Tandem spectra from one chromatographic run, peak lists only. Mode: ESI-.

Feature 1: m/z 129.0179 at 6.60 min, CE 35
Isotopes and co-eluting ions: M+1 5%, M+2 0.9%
67.0175; 999
58.9925; 453
85.0281; 426
57.0332; 409
68.9943; 392
129.0179; 121
83.0123; 93
71.0123; 54
74.0233; 44
111.0075; 41
99.0074; 35
68.0490; 34
73.0282; 26
55.0176; 21

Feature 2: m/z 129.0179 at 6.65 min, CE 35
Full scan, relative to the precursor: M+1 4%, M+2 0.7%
74.0233; 999
87.0547; 698
88.0389; 538
87.0436; 496
70.0558; 200
73.0279; 183
69.0522; 175
68.8910; 128

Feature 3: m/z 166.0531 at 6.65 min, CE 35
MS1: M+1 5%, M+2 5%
166.0530; 999
79.9559; 364
68.9943; 72
124.0138; 62
80.9637; 40
75.0073; 13
76.0106; 9
96.0187; 8
122.0315; 7
79.9349; 5

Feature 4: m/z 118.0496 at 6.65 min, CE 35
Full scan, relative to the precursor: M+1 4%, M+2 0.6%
74.0233; 999
72.0077; 956
118.0496; 388
73.0112; 15
71.0125; 13

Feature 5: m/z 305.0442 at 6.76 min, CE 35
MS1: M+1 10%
118.0495; 999
72.0076; 161
146.0716; 103
94.9236; 98
74.0232; 84
144.0457; 64
143.0445; 63
128.0336; 45
216.0673; 26
124.0059; 25
187.0901; 23
160.0063; 21
118.0834; 18
179.0458; 16
113.0234; 15
186.0575; 15
187.0403; 13
85.0088; 13
170.0992; 10

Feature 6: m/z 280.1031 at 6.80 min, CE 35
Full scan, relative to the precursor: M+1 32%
160.0602; 999
72.0077; 507
116.0339; 313
98.0597; 190
128.0339; 158
84.0440; 125
118.0498; 85
128.0704; 74
89.0231; 70
112.0389; 69
71.0124; 68
96.0439; 64
86.0231; 55
73.0279; 47
66.0334; 46
59.0125; 41
116.0702; 39
114.0550; 39
110.0597; 39
70.0283; 32
58.0283; 30
82.0282; 28
72.0440; 24
140.0701; 22
80.0489; 22
98.0233; 21
85.0279; 21
101.0228; 19
160.0049; 15
72.9915; 14
122.0598; 12
69.0331; 12
83.0488; 11
88.0389; 10
236.0764; 10
160.1104; 10

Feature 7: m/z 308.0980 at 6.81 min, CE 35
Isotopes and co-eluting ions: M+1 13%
87.0073; 999
98.0597; 180
207.0671; 116
170.0445; 109
118.0495; 100
189.0564; 78
126.0546; 24
74.0234; 21
86.9844; 19
146.0726; 19
71.0124; 18
100.0390; 18
119.0336; 17
264.0898; 17
101.0229; 16
72.0076; 15

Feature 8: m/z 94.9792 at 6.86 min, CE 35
76.9686; 999
94.9791; 500

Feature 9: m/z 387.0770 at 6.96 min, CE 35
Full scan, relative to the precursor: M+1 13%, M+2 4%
195.0498; 999
177.0392; 157
75.0073; 147
129.0179; 67
89.0229; 30
87.0073; 23
71.0124; 17
159.0286; 17
59.0125; 14
99.0072; 12
195.1177; 12
194.9724; 12
85.0279; 11
195.0796; 10

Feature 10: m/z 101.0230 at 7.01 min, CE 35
56.9944; 999
60.9917; 575
71.0124; 81
73.0279; 69
99.0411; 60
55.0175; 40
70.0289; 31
101.0232; 31
83.0126; 30

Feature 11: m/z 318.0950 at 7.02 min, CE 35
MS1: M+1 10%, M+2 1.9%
171.0051; 999
78.9576; 480
124.9994; 358
197.0209; 253
152.9945; 251
60.9917; 236
182.0575; 116
96.9681; 102
226.0476; 99
181.0257; 57
122.9837; 45
126.0019; 42
167.0103; 39
256.0948; 28
124.0058; 24
171.0633; 14
151.0151; 14
170.9806; 12
170.9395; 11
171.0363; 11

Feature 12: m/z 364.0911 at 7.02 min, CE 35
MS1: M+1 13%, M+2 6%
124.0059; 999
79.9558; 40
124.0419; 17

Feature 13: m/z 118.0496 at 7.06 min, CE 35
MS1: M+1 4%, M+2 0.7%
72.0077; 999
74.0233; 993
118.0496; 397
59.0125; 35
71.0122; 15
89.0414; 15
75.0266; 12
73.0109; 11

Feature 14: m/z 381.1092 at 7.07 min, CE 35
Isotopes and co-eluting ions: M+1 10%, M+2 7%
124.0059; 999
79.9558; 42
123.9699; 18

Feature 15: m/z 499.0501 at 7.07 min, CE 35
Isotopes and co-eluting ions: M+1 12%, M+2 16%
124.0059; 999
123.9678; 17
249.0214; 14
79.9556; 13
124.0387; 12

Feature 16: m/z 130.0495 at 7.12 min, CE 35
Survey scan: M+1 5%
88.0389; 999
130.0495; 363
128.0338; 132
89.0421; 22
88.0605; 21
84.0439; 15
88.0147; 15
73.0280; 14
71.0124; 14
68.0490; 12

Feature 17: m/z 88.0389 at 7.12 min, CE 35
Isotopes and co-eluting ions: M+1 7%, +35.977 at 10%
88.0389; 999
71.0126; 6

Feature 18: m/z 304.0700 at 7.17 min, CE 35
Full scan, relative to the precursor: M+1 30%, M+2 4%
124.0059; 999
79.9558; 65
123.9676; 17
118.0497; 12
124.0390; 12

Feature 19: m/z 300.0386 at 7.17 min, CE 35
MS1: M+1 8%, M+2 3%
124.0059; 999
175.0236; 242
115.0023; 172
79.9559; 46
71.0124; 36
87.0073; 26
124.0422; 17
126.0017; 12
123.9651; 10

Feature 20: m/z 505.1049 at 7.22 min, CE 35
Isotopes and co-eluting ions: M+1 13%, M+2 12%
124.0059; 999
124.0444; 16
123.9726; 14
79.9556; 12
249.0211; 10

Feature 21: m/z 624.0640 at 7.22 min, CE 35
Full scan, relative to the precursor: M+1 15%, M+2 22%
124.0059; 999
249.0213; 109
123.9698; 18

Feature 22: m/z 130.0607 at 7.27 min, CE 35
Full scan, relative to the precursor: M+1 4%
88.0390; 999
88.0606; 22
89.0423; 21
128.0339; 18
114.0182; 12
88.0142; 12

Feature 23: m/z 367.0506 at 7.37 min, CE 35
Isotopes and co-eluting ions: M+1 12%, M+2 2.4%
175.0235; 999
115.0023; 667
87.0073; 443
71.0124; 185
129.0179; 140
101.0229; 117
57.0332; 55
85.0281; 55
59.0124; 54
89.0230; 46
147.0286; 39
83.0124; 36
111.0074; 35
191.0184; 22
113.0232; 21
72.9916; 18
73.0280; 16
174.9611; 14
124.0059; 12
117.0176; 11
174.9990; 11
114.9689; 11
99.0072; 11

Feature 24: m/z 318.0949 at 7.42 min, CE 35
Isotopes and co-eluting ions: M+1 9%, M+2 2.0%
171.0051; 999
78.9575; 484
124.9995; 341
197.0209; 282
152.9945; 256
60.9917; 249
182.0575; 122
226.0479; 103
96.9681; 89
181.0258; 58
126.0016; 56
122.9838; 47
256.0950; 34
167.0102; 33
124.0056; 25
151.0154; 18
171.0624; 13
88.0391; 11
95.9601; 11
126.0103; 10
170.9397; 10

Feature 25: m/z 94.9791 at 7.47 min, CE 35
76.9686; 999
94.9791; 497
76.9886; 15
77.9681; 11

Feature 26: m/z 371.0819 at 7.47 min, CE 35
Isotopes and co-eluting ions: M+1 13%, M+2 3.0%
195.0498; 999
175.0235; 435
115.0022; 279
75.0073; 172
129.0178; 165
159.0285; 147
87.0073; 78
71.0124; 74
99.0072; 51
177.0393; 45
59.0124; 24
85.0278; 19
89.0229; 17
111.0073; 16
72.9918; 14
195.0212; 14
194.9721; 13
195.1176; 12
195.0868; 12
101.0230; 12

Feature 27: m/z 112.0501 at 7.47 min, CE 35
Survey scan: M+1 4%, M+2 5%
112.0502; 999
85.0280; 35
96.0189; 33
97.0267; 30
68.9941; 11
79.9559; 8
110.0347; 7
84.0158; 5
57.0332; 5

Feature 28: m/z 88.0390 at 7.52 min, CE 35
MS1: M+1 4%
88.0390; 999
71.0124; 9
83.9501; 7

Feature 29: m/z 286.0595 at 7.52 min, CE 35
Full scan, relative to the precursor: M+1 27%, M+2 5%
166.0166; 999
80.9637; 78
124.0060; 65
79.9557; 61
136.0061; 36
165.9561; 12
166.0690; 12

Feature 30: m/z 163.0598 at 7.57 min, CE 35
124.0060; 999
101.0503; 780
100.0470; 371
58.0365; 240
59.0399; 232
103.0297; 190
59.0124; 172
57.0332; 167
71.0124; 112
61.0190; 99
103.0022; 97
101.0229; 94
152.9701; 89
96.9646; 82
87.0347; 57
86.0315; 52
94.9793; 49
73.0192; 49
72.0156; 38
145.0493; 34
75.0073; 34
116.0327; 32
102.0539; 31
115.0294; 31
79.9558; 30
99.0437; 29
97.0189; 29
147.0444; 27
74.0226; 27
107.0848; 26
156.8245; 21
69.9660; 18

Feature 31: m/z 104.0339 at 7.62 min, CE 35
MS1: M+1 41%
74.0233; 999
72.0076; 959
104.0339; 631
60.0077; 545
53.0331; 22

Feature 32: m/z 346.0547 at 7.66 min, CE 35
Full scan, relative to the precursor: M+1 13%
78.9576; 999
96.9682; 351
134.0458; 131
150.9788; 51
346.0555; 31
138.9787; 23
211.0006; 19
192.9891; 17

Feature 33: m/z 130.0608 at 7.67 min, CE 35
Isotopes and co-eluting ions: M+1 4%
88.0390; 999
114.0183; 97
113.0343; 62
70.0285; 27
95.0237; 23
89.0422; 23
88.0158; 20
88.0590; 17
72.0078; 13

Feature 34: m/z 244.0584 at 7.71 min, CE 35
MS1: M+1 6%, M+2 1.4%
78.9576; 999
96.9681; 693
60.9917; 599
95.9603; 288
122.9838; 256
152.0106; 199
138.9786; 31
78.9779; 18
96.9440; 12
96.9959; 12
123.9920; 11

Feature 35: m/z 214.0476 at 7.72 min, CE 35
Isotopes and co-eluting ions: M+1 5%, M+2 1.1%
140.0104; 999
78.9576; 579
214.0477; 394
152.9945; 244
171.0051; 26
139.9674; 16

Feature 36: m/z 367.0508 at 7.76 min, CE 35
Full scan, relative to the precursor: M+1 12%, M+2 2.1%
87.0073; 999
175.0235; 511
101.0229; 387
115.0023; 340
129.0178; 253
71.0124; 209
57.0332; 150
89.0229; 146
111.0073; 105
147.0287; 104
83.0124; 81
59.0125; 75
85.0281; 75
191.0185; 56
119.0335; 36
72.9917; 29
75.0072; 28
99.0074; 25
117.0181; 22
87.0280; 21
73.0282; 18
174.0394; 14
86.9840; 12
67.0175; 11

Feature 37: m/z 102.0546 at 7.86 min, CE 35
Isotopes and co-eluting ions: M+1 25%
102.0546; 999
84.0441; 102
59.0125; 13

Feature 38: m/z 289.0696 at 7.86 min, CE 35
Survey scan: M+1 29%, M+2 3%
166.0167; 999
168.0236; 964
167.0201; 238
80.9637; 181
79.9558; 145
124.0060; 100
169.0139; 53
137.0095; 41
136.0061; 39
169.0274; 19
82.9594; 15
165.9632; 11
166.0772; 11
167.9687; 11
81.9517; 10
168.0848; 10

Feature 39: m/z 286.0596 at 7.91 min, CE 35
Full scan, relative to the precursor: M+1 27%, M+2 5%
166.0166; 999
80.9637; 78
79.9558; 62
124.0059; 53
136.0059; 37
165.9608; 15
165.9938; 11
137.9852; 11

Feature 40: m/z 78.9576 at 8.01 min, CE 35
78.9575; 999
62.9627; 6

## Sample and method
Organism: Mus musculus
Acquired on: Thermo Q Exactive Orbitrap
Study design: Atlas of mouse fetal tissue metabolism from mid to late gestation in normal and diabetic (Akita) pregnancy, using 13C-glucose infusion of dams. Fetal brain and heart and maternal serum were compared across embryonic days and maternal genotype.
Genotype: Akita diabetic dam
Time: embryonic day 15
Treatment: 13C-glucose infusion of dam for 3 hours
Health: diabetic pregnancy (hyperglycemic)
Material: fetal brain
Project: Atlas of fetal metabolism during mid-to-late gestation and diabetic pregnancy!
